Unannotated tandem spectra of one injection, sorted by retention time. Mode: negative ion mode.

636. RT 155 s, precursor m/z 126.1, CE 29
124.9 1562; 125.9 10000

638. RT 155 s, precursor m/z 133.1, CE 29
114.8 206; 133.0 10000

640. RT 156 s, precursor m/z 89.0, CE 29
75.9 4; 88.7 10000

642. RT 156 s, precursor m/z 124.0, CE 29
59.8 378; 61.8 10000; 79.2 2047; 79.8 6665; 91.0 101; 91.9 295; 93.9 135; 94.7 114; 103.7 375; 105.0 928; 105.9 275; 123.9 5049

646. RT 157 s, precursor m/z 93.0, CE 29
73.9 32; 92.8 10000

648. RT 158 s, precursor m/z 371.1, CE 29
112.9 128; 120.9 214; 231.0 323; 248.9 10000; 249.9 711; 353.2 447

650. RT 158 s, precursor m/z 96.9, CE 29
52.8 276; 96.6 10000

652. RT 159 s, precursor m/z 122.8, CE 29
58.7 321; 59.7 335; 77.8 250; 79.7 173; 103.5 253; 104.8 199; 122.8 10000

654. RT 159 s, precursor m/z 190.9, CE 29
147.1 194; 175.8 10000; 177.0 829; 190.9 809

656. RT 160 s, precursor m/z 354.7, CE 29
113.7 282; 120.9 478; 145.0 269; 155.9 391; 170.2 330; 173.0 654; 178.9 1188; 187.3 331; 190.9 4197; 192.0 490; 193.0 675; 197.0 613; 211.0 322; 225.0 597; 228.1 959; 239.1 1964; 240.2 281; 270.4 330; 272.3 577; 280.1 1273; 282.0 379; 285.9 469; 289.2 1209; 291.0 875; 307.2 690; 308.8 553; 309.9 1403; 311.0 10000; 312.1 670; 319.4 479; 324.1 466; 325.3 1070; 336.1 732; 337.1 3059; 345.0 770; 346.1 1771

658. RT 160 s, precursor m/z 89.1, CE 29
87.9 2031; 88.8 10000

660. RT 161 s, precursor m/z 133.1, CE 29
114.8 374; 132.9 10000

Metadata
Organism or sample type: Nicotiana tabacum
Method: LC-MS negative ion mode, Thermo LTQ
Strain: White Burley
Material: leaf
Title: M-CMV infected Nicotiana tabacum
